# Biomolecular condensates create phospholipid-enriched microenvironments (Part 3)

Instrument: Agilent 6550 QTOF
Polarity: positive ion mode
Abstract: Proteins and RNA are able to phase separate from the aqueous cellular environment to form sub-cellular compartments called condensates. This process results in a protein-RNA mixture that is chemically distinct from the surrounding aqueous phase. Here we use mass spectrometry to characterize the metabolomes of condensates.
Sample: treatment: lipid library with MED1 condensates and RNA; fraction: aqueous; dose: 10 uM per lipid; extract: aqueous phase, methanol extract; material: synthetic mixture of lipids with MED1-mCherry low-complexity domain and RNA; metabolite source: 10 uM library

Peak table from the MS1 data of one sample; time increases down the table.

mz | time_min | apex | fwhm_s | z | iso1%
385.261 | 10.19 | 1.0e4 | 18 | - | -
482.307 | 10.21 | 2.5e4 | 13 | 2 | 56
212.119 | 10.21 | 2.3e4 | 8 | - | -
211.181 | 10.21 | 2.2e4 | 12 | - | -
209.119 | 10.21 | 2.0e4 | 42 | - | -
946.579 | 10.21 | 1.7e4 | 11 | 1 | 52
344.316 | 10.21 | 1.1e4 | 5 | - | -
291.266 | 10.21 | 1.1e4 | 19 | - | -
161.096 | 10.21 | 1.0e4 | 20 | - | -
922.010 | 10.21 | 9.7e3 | 19 | - | -
257.933 | 10.22 | 3.6e4 | 20 | - | -
213.193 | 10.22 | 2.4e4 | 9 | - | -
209.193 | 10.22 | 1.7e4 | 38 | - | -
222.117 | 10.24 | 2.1e4 | 41 | - | -
309.216 | 10.24 | 2.0e4 | 10 | - | -
338.233 | 10.24 | 1.2e4 | 4 | - | -
313.192 | 10.26 | 3.6e4 | 9 | - | -
246.243 | 10.26 | 1.8e4 | 7 | - | -
167.154 | 10.27 | 3.1e4 | 11 | - | -
402.213 | 10.27 | 1.8e4 | 6 | - | -
116.071 | 10.27 | 1.7e4 | 6 | - | -
418.259 | 10.30 | 2.9e4 | 8 | - | -
182.190 | 10.32 | 4.5e4 | 8 | - | -
153.138 | 10.34 | 2.1e4 | 18 | - | -
317.067 | 10.37 | 3.8e4 | 8 | - | -
629.131 | 10.37 | 3.7e4 | 5 | - | -
247.093 | 10.40 | 4.4e4 | 15 | - | -
327.207 | 10.40 | 3.4e4 | 10 | - | -
185.165 | 10.40 | 2.5e4 | 11 | - | -
371.075 | 10.40 | 2.5e4 | 15 | - | -
266.222 | 10.47 | 4.6e4 | 6 | - | -
184.046 | 10.47 | 3.1e4 | 4 | - | -
149.010 | 10.47 | 3.0e4 | 5 | - | -
222.149 | 10.47 | 3.0e4 | 12 | - | -
143.081 | 10.47 | 2.2e4 | 14 | - | -
504.320 | 10.47 | 1.9e4 | 6 | - | -
139.123 | 10.49 | 5.4e4 | 11 | - | -
253.191 | 10.49 | 4.5e4 | 5 | - | -
171.149 | 10.49 | 3.9e4 | 6 | - | -
254.223 | 10.49 | 2.5e4 | 6 | - | -
341.353 | 10.50 | 3.3e4 | 8 | - | -
240.207 | 10.50 | 3.2e4 | 6 | - | -
196.135 | 10.50 | 2.9e4 | 4 | - | -
238.191 | 10.50 | 2.0e4 | 4 | - | -
180.138 | 10.50 | 1.4e4 | 4 | - | -
391.086 | 10.52 | 3.5e4 | 5 | - | -
384.254 | 10.52 | 3.1e4 | 8 | - | -
157.134 | 10.52 | 2.8e4 | 5 | - | -
300.219 | 10.52 | 2.6e4 | 4 | - | -
370.244 | 10.52 | 2.1e4 | 5 | - | -
462.355 | 10.52 | 1.6e4 | 4 | - | -
728.233 | 10.52 | 1.4e4 | 4 | - | -
104.071 | 10.54 | 4.8e4 | 9 | - | -
111.092 | 10.54 | 4.8e4 | 6 | - | -
1113.473 | 10.54 | 3.9e4 | 5 | - | -
254.164 | 10.54 | 3.9e4 | 4 | - | -
102.128 | 10.54 | 2.9e4 | 5 | - | -
385.380 | 10.54 | 1.8e4 | 4 | - | -
166.108 | 10.54 | 1.8e4 | 4 | - | -
123.098 | 10.55 | 4.9e4 | 6 | - | -
212.176 | 10.55 | 4.2e4 | 6 | - | -
115.123 | 10.55 | 3.5e4 | 5 | - | -
172.134 | 10.55 | 2.9e4 | 7 | - | -
412.282 | 10.55 | 2.5e4 | 6 | - | -
379.183 | 10.57 | 2.8e4 | 6 | - | -
187.073 | 10.57 | 1.6e4 | 4 | - | -
473.266 | 10.57 | 1.6e4 | 4 | - | -
198.160 | 10.59 | 5.0e4 | 7 | - | -
367.094 | 10.59 | 4.5e4 | 6 | - | -
713.422 | 10.59 | 3.8e4 | 4 | - | -
741.234 | 10.59 | 3.4e4 | 5 | - | -
452.119 | 10.60 | 2.9e4 | 5 | - | -
937.207 | 10.62 | 3.6e4 | 6 | - | -
681.189 | 10.62 | 2.9e4 | 4 | - | -
645.117 | 10.62 | 2.4e4 | 4 | - | -
661.083 | 10.64 | 3.3e4 | 5 | - | -
599.391 | 10.65 | 5.0e4 | 5 | - | -
161.064 | 10.82 | 2.9e4 | 9 | - | -
624.139 | 10.97 | 3.7e4 | 7 | - | -
434.781 | 11.02 | 2.1e4 | 5 | - | -
585.375 | 11.03 | 2.8e4 | 7 | - | -
548.347 | 11.03 | 2.8e4 | 9 | 2 | 58
202.180 | 11.05 | 1.7e4 | 24 | - | -
279.206 | 11.15 | 1.8e4 | 12 | - | -
176.139 | 11.21 | 2.3e4 | 32 | - | -
295.202 | 11.21 | 2.0e4 | 25 | - | -
201.087 | 11.21 | 1.6e4 | 147 | - | -
526.362 | 11.23 | 2.5e4 | 17 | 2 | 69
178.106 | 11.25 | 4.5e4 | 10 | - | -
351.578 | 11.31 | 1.1e4 | 8 | - | -
191.103 | 11.35 | 4.1e4 | 10 | - | -
371.253 | 11.40 | 1.3e4 | 37 | - | -
136.097 | 11.50 | 1.6e4 | 8 | - | -
144.101 | 11.55 | 1.3e4 | 4 | - | -
473.265 | 11.56 | 1.7e4 | 147 | - | -
485.359 | 11.71 | 2.3e4 | 12 | - | -
184.073 | 11.78 | 3.8e4 | 10 | - | -
278.193 | 11.78 | 2.0e4 | 68 | - | -
60.044 | 11.78 | 1.5e4 | 159 | - | -
684.235 | 11.78 | 1.0e4 | 5 | - | -
371.253 | 11.93 | 1.7e4 | 109 | - | -
247.167 | 11.99 | 2.1e4 | 37 | - | -
173.092 | 12.03 | 4.2e4 | 152 | - | -
412.281 | 12.03 | 2.1e4 | 143 | - | -
247.140 | 12.04 | 1.2e4 | 6 | - | -
343.111 | 12.06 | 1.6e4 | 134 | - | -
102.054 | 12.07 | 2.3e4 | 12 | - | -
159.076 | 12.09 | 2.0e4 | 21 | - | -
379.183 | 12.09 | 1.4e4 | 73 | - | -
366.170 | 12.12 | 4.3e4 | 143 | - | -
461.359 | 12.12 | 1.4e4 | 141 | - | -
367.094 | 12.14 | 3.5e4 | 136 | - | -
186.087 | 12.16 | 2.0e4 | 16 | - | -
922.010 | 12.16 | 9.5e3 | 20 | - | -
353.235 | 12.22 | 1.3e4 | 118 | - | -
915.226 | 12.22 | 1.2e4 | 42 | - | -
680.426 | 12.24 | 5.1e4 | 19 | 2 | 63
681.429 | 12.26 | 1.4e4 | 15 | - | -
335.233 | 12.32 | 4.7e4 | 190 | - | -
334.223 | 12.37 | 4.3e4 | 10 | - | -
279.206 | 12.42 | 1.7e4 | 136 | - | -
702.439 | 12.46 | 3.8e4 | 19 | 2 | 80
309.206 | 12.47 | 8.9e3 | 5 | - | -
336.236 | 12.49 | 1.2e4 | 60 | - | -
724.452 | 12.62 | 2.7e4 | 19 | 2 | 72
278.192 | 12.79 | 1.7e4 | 114 | - | -
252.240 | 12.80 | 1.1e4 | 94 | - | -
420.332 | 12.80 | 1.1e4 | 61 | - | -
384.257 | 12.82 | 3.1e4 | 183 | - | -
746.465 | 12.84 | 1.8e4 | 19 | 2 | 77
209.154 | 12.94 | 1.1e4 | 39 | - | -
190.091 | 12.94 | 1.0e4 | 7 | - | -
922.010 | 13.00 | 1.0e4 | 49 | - | -
283.202 | 13.02 | 3.4e4 | 205 | - | -
768.478 | 13.05 | 1.2e4 | 10 | - | -
336.236 | 13.05 | 9.8e3 | 10 | - | -
190.090 | 13.12 | 9.6e3 | 6 | - | -
263.236 | 13.18 | 1.3e4 | 122 | - | -
233.114 | 13.20 | 1.4e4 | 169 | - | -
203.105 | 13.28 | 2.4e4 | 327 | - | -
309.206 | 13.38 | 1.2e4 | 63 | - | -
161.096 | 13.41 | 1.2e4 | 77 | - | -
420.332 | 13.41 | 1.1e4 | 22 | - | -
190.091 | 13.46 | 1.2e4 | 7 | - | -
138.091 | 13.55 | 1.3e4 | 99 | - | -
279.160 | 13.60 | 1.6e4 | 172 | - | -
235.171 | 13.63 | 1.5e4 | 173 | - | -
323.135 | 13.79 | 3.0e4 | 309 | - | -
296.129 | 13.86 | 1.3e4 | 11 | - | -
402.070 | 13.98 | 1.6e4 | 14 | - | -
370.044 | 14.01 | 3.2e4 | 24 | - | -
143.081 | 14.19 | 2.3e4 | 221 | - | -
173.092 | 14.46 | 1.6e4 | 8 | - | -
279.160 | 14.51 | 1.7e4 | 5 | - | -
235.170 | 14.51 | 1.6e4 | 15 | - | -
261.108 | 14.54 | 2.3e4 | 238 | - | -
371.075 | 14.61 | 3.7e4 | 241 | - | -
235.170 | 14.74 | 1.4e4 | 7 | - | -
147.113 | 14.77 | 2.3e4 | 14 | - | -
362.084 | 14.80 | 2.8e4 | 10 | - | -
143.082 | 14.87 | 1.5e4 | 14 | - | -
306.130 | 15.12 | 2.9e4 | 215 | - | -
131.081 | 15.75 | 2.8e4 | 171 | - | -
119.082 | 15.83 | 2.8e4 | 14 | - | -
279.160 | 15.85 | 1.6e4 | 12 | - | -
238.116 | 15.86 | 2.8e4 | 274 | - | -
120.101 | 16.06 | 2.0e4 | 25 | - | -
269.139 | 16.16 | 1.3e4 | 75 | - | -
261.109 | 16.21 | 1.2e4 | 27 | - | -
629.153 | 16.34 | 3.4e4 | 48 | - | -
352.155 | 16.43 | 1.4e4 | 33 | - | -
630.156 | 16.43 | 9.2e3 | 24 | - | -
943.224 | 16.43 | 7.6e3 | 13 | - | -
332.103 | 16.56 | 1.2e4 | 40 | - | -
407.073 | 16.61 | 1.2e4 | 37 | - | -
185.164 | 16.61 | 9.9e3 | 36 | - | -
328.112 | 16.62 | 1.8e4 | 49 | - | -
366.170 | 16.66 | 2.4e4 | 39 | - | -
412.281 | 16.76 | 1.3e4 | 49 | - | -
177.088 | 16.82 | 7.8e3 | 44 | - | -
651.135 | 16.86 | 2.6e4 | 69 | 1 | 28
309.041 | 16.86 | 1.0e4 | 54 | - | -
379.182 | 16.87 | 1.1e4 | 27 | - | -
269.247 | 16.87 | 6.2e3 | 37 | - | -
323.136 | 16.87 | 4.8e3 | 14 | - | -
368.255 | 16.89 | 3.8e4 | 96 | - | -
371.253 | 16.89 | 2.0e4 | 78 | - | -
473.265 | 16.91 | 8.4e3 | 150 | - | -
665.150 | 16.91 | 5.2e3 | 126 | - | -
119.085 | 16.92 | 1.1e4 | 46 | - | -
427.282 | 16.95 | 8.4e3 | 60 | - | -
313.196 | 16.95 | 6.3e3 | 14 | - | -
385.303 | 16.95 | 4.3e3 | 34 | - | -
309.170 | 16.97 | 5.8e3 | 23 | - | -
1009.170 | 16.97 | 4.9e3 | 29 | - | -
327.290 | 16.97 | 3.5e3 | 11 | - | -
129.066 | 16.99 | 5.2e3 | 30 | - | -
285.209 | 17.00 | 8.8e3 | 5 | - | -
335.331 | 17.00 | 4.4e3 | 12 | - | -
289.247 | 17.02 | 3.9e3 | 22 | - | -
137.060 | 17.02 | 3.2e3 | 75 | - | -
1031.153 | 17.02 | 2.8e3 | 32 | - | -
263.126 | 17.04 | 3.1e3 | 44 | - | -
413.276 | 17.05 | 6.2e3 | 37 | - | -
400.253 | 17.05 | 2.8e3 | 9 | - | -
415.243 | 17.05 | 2.5e3 | 18 | - | -
673.116 | 17.07 | 2.2e4 | 164 | - | -
695.098 | 17.07 | 1.6e4 | 153 | - | -
287.231 | 17.07 | 3.9e3 | 17 | - | -
474.268 | 17.07 | 3.6e3 | 107 | - | -
462.362 | 17.07 | 3.2e3 | 40 | - | -
239.199 | 17.07 | 2.5e3 | 34 | - | -
391.284 | 17.09 | 4.3e3 | 120 | - | -
340.082 | 17.09 | 2.7e3 | 21 | - | -
363.321 | 17.09 | 2.6e3 | 53 | - | -
322.294 | 17.09 | 2.4e3 | 37 | - | -
397.342 | 17.09 | 2.2e3 | 4 | - | -
747.479 | 17.10 | 5.2e3 | 36 | - | -
371.318 | 17.10 | 4.2e3 | 35 | - | -
259.198 | 17.10 | 4.0e3 | 10 | - | -
223.127 | 17.10 | 3.9e3 | 18 | - | -
227.128 | 17.10 | 3.6e3 | 9 | - | -
265.215 | 17.10 | 3.1e3 | 43 | - | -
309.280 | 17.10 | 2.4e3 | 8 | - | -
286.207 | 17.10 | 2.3e3 | 12 | - | -
246.170 | 17.10 | 2.1e3 | 7 | - | -
231.096 | 17.10 | 1.9e3 | 7 | - | -
210.156 | 17.10 | 1.9e3 | 5 | - | -
674.119 | 17.12 | 5.9e3 | 76 | 1 | 32
359.184 | 17.12 | 4.6e3 | 30 | - | -
357.274 | 17.12 | 3.7e3 | 45 | - | -
247.222 | 17.12 | 3.5e3 | 9 | - | -
269.174 | 17.14 | 5.8e3 | 28 | - | -
261.243 | 17.14 | 4.3e3 | 25 | - | -
321.276 | 17.14 | 2.6e3 | 9 | - | -
201.087 | 17.14 | 2.1e3 | 7 | - | -
197.080 | 17.14 | 2.1e3 | 6 | - | -
295.262 | 17.14 | 1.9e3 | 23 | - | -
401.261 | 17.14 | 1.9e3 | 6 | - | -
232.155 | 17.15 | 3.0e3 | 67 | - | -
115.086 | 17.15 | 2.7e3 | 15 | - | -
270.142 | 17.15 | 2.5e3 | 5 | - | -
357.310 | 17.15 | 2.4e3 | 9 | - | -
292.276 | 17.15 | 2.3e3 | 10 | - | -
354.283 | 17.15 | 1.9e3 | 26 | - | -
256.264 | 17.15 | 1.9e3 | 8 | - | -
271.090 | 17.15 | 1.8e3 | 8 | - | -
335.181 | 17.17 | 9.1e3 | 47 | - | -
355.295 | 17.17 | 4.9e3 | 37 | - | -
199.169 | 17.17 | 4.7e3 | 68 | - | -
358.223 | 17.17 | 3.5e3 | 26 | - | -
487.303 | 17.17 | 3.1e3 | 40 | - | -
282.279 | 17.17 | 2.8e3 | 51 | - | -
344.225 | 17.17 | 2.7e3 | 14 | - | -
143.117 | 17.17 | 2.1e3 | 9 | - | -
212.175 | 17.17 | 1.8e3 | 9 | - | -
299.223 | 17.19 | 7.2e3 | 9 | - | -
285.241 | 17.19 | 4.4e3 | 65 | - | -
191.106 | 17.19 | 3.7e3 | 18 | - | -
327.079 | 17.19 | 3.0e3 | 36 | - | -
219.103 | 17.19 | 2.9e3 | 36 | - | -
275.236 | 17.19 | 2.8e3 | 35 | - | -
342.273 | 17.19 | 1.5e3 | 6 | - | -
296.209 | 17.20 | 4.9e3 | 46 | - | -
313.197 | 17.20 | 4.3e3 | 11 | - | -
253.108 | 17.20 | 3.3e3 | 62 | - | -
345.201 | 17.20 | 3.1e3 | 31 | - | -
331.221 | 17.20 | 2.9e3 | 23 | - | -
308.280 | 17.20 | 2.9e3 | 32 | - | -
373.267 | 17.20 | 2.7e3 | 23 | - | -
748.483 | 17.20 | 2.6e3 | 41 | - | -
400.258 | 17.20 | 2.6e3 | 13 | - | -
308.188 | 17.20 | 2.3e3 | 18 | - | -
341.306 | 17.20 | 2.2e3 | 9 | - | -
122.082 | 17.20 | 1.9e3 | 9 | - | -
385.133 | 17.22 | 3.3e3 | 33 | - | -
345.237 | 17.22 | 2.6e3 | 19 | - | -
243.166 | 17.22 | 2.5e3 | 16 | - | -
300.221 | 17.22 | 2.1e3 | 7 | - | -
301.250 | 17.22 | 2.0e3 | 4 | - | -
307.300 | 17.24 | 6.9e3 | 78 | - | -
120.100 | 17.24 | 2.7e3 | 16 | - | -
264.244 | 17.24 | 2.6e3 | 20 | - | -
268.163 | 17.24 | 2.1e3 | 15 | - | -
696.101 | 17.25 | 4.7e3 | 114 | - | -
280.202 | 17.27 | 2.7e3 | 14 | - | -
353.081 | 17.27 | 2.4e3 | 6 | - | -
427.353 | 17.27 | 2.3e3 | 19 | - | -
211.170 | 17.27 | 2.0e3 | 6 | - | -
285.171 | 17.29 | 6.3e3 | 54 | - | -
60.044 | 17.29 | 5.6e3 | 126 | - | -
239.089 | 17.29 | 2.7e3 | 39 | - | -
250.186 | 17.29 | 2.3e3 | 8 | - | -
210.156 | 17.29 | 1.9e3 | 7 | - | -
354.239 | 17.30 | 3.5e3 | 44 | - | -
227.128 | 17.30 | 3.0e3 | 21 | - | -
298.242 | 17.30 | 2.5e3 | 19 | - | -
385.342 | 17.30 | 2.2e3 | 16 | - | -
203.142 | 17.32 | 2.9e3 | 18 | - | -
429.328 | 17.32 | 1.9e3 | 5 | - | -
682.064 | 17.34 | 4.9e3 | 42 | - | -
271.198 | 17.34 | 3.3e3 | 52 | - | -
339.156 | 17.34 | 3.3e3 | 16 | - | -
314.240 | 17.34 | 2.9e3 | 23 | - | -
328.258 | 17.34 | 2.2e3 | 11 | - | -
217.119 | 17.34 | 2.1e3 | 6 | - | -
285.131 | 17.34 | 2.1e3 | 6 | - | -
411.357 | 17.34 | 2.0e3 | 10 | - | -
141.065 | 17.35 | 3.6e3 | 101 | - | -
401.300 | 17.35 | 2.2e3 | 21 | - | -
299.226 | 17.37 | 6.1e3 | 33 | - | -
313.195 | 17.37 | 4.6e3 | 6 | - | -
339.038 | 17.37 | 3.3e3 | 44 | - | -
289.177 | 17.37 | 2.7e3 | 7 | - | -
207.174 | 17.37 | 2.2e3 | 8 | - | -
331.261 | 17.37 | 1.9e3 | 4 | - | -
197.081 | 17.37 | 1.8e3 | 14 | - | -
259.198 | 17.39 | 3.8e3 | 38 | - | -
638.100 | 17.39 | 2.8e3 | 27 | - | -
275.257 | 17.39 | 2.8e3 | 32 | - | -
191.107 | 17.39 | 2.6e3 | 22 | - | -
356.314 | 17.39 | 2.4e3 | 10 | - | -
202.990 | 17.39 | 2.1e3 | 11 | - | -
749.012 | 17.39 | 1.9e3 | 16 | - | -
143.117 | 17.40 | 2.6e3 | 16 | - | -
391.977 | 17.40 | 2.1e3 | 13 | - | -
382.243 | 17.40 | 1.9e3 | 13 | - | -
212.175 | 17.40 | 1.7e3 | 4 | - | -
704.046 | 17.42 | 6.5e3 | 42 | 1 | 31
273.178 | 17.42 | 3.3e3 | 27 | - | -
235.203 | 17.42 | 3.0e3 | 26 | - | -
344.229 | 17.42 | 2.4e3 | 8 | - | -
397.342 | 17.42 | 2.3e3 | 18 | - | -
353.027 | 17.42 | 2.3e3 | 23 | - | -
201.112 | 17.42 | 2.3e3 | 25 | - | -
245.078 | 17.42 | 2.1e3 | 19 | - | -
398.164 | 17.42 | 1.9e3 | 4 | - | -
327.256 | 17.43 | 9.2e3 | 52 | - | -
308.301 | 17.43 | 1.9e3 | 10 | - | -
210.156 | 17.43 | 1.7e3 | 7 | - | -
347.013 | 17.45 | 1.8e4 | 45 | 1 | 25
318.915 | 17.45 | 3.2e3 | 25 | - | -
343.296 | 17.45 | 2.7e3 | 15 | - | -
276.161 | 17.45 | 2.0e3 | 13 | - | -
270.143 | 17.45 | 1.9e3 | 12 | - | -
401.207 | 17.45 | 1.9e3 | 7 | - | -
344.015 | 17.47 | 8.9e3 | 44 | - | -
726.027 | 17.47 | 7.5e3 | 43 | - | -
369.308 | 17.47 | 3.8e3 | 10 | - | -
286.242 | 17.47 | 1.9e3 | 8 | - | -
365.996 | 17.48 | 5.8e3 | 39 | - | -
238.143 | 17.48 | 3.3e3 | 10 | - | -
115.086 | 17.48 | 2.0e3 | 5 | - | -
308.186 | 17.48 | 1.9e3 | 11 | - | -
302.020 | 17.50 | 5.3e3 | 41 | - | -
373.271 | 17.50 | 2.1e3 | 7 | - | -
324.002 | 17.52 | 4.1e3 | 38 | - | -
185.118 | 17.52 | 2.6e3 | 33 | - | -
309.278 | 17.52 | 1.8e3 | 6 | - | -
217.105 | 17.53 | 4.2e3 | 63 | - | -
343.257 | 17.53 | 4.2e3 | 62 | - | -
660.082 | 17.53 | 3.8e3 | 37 | - | -
369.997 | 17.53 | 3.1e3 | 31 | - | -
314.240 | 17.53 | 2.5e3 | 6 | - | -
389.974 | 17.55 | 4.4e4 | 44 | - | -
507.943 | 17.55 | 1.0e4 | 42 | 1 | 26
769.991 | 17.55 | 4.1e3 | 41 | - | -
207.174 | 17.55 | 2.1e3 | 12 | - | -
748.010 | 17.57 | 6.1e3 | 40 | 1 | 33
313.193 | 17.57 | 4.7e3 | 10 | - | -
261.145 | 17.57 | 4.2e3 | 109 | - | -
358.225 | 17.57 | 3.3e3 | 16 | - | -
529.925 | 17.57 | 3.1e3 | 39 | - | -
109.101 | 17.57 | 2.7e3 | 39 | - | -
421.332 | 17.57 | 2.3e3 | 15 | - | -
451.317 | 17.57 | 2.2e3 | 43 | - | -
303.266 | 17.57 | 2.1e3 | 9 | - | -
328.254 | 17.58 | 2.8e3 | 22 | - | -
267.230 | 17.58 | 2.2e3 | 35 | - | -
254.145 | 17.58 | 2.0e3 | 8 | - | -
207.136 | 17.58 | 2.0e3 | 18 | - | -
368.995 | 17.60 | 1.0e4 | 43 | - | -
169.086 | 17.62 | 5.1e3 | 47 | - | -
387.978 | 17.62 | 4.2e3 | 43 | - | -
401.209 | 17.62 | 2.3e3 | 21 | - | -
260.157 | 17.62 | 2.1e3 | 7 | - | -
390.977 | 17.63 | 7.2e3 | 44 | - | -
313.145 | 17.63 | 3.7e3 | 41 | - | -
355.223 | 17.63 | 2.7e3 | 28 | - | -
383.030 | 17.65 | 2.0e3 | 14 | - | -
301.213 | 17.67 | 5.6e3 | 85 | - | -
471.977 | 17.67 | 3.5e3 | 40 | - | -
361.047 | 17.67 | 3.0e3 | 48 | - | -
435.033 | 17.67 | 2.7e3 | 12 | - | -
237.144 | 17.68 | 7.2e3 | 9 | - | -
341.273 | 17.68 | 4.7e3 | 62 | - | -
280.202 | 17.68 | 2.7e3 | 18 | - | -
762.043 | 17.68 | 2.5e3 | 44 | - | -
323.156 | 17.68 | 2.3e3 | 11 | - | -
231.095 | 17.68 | 1.9e3 | 8 | - | -
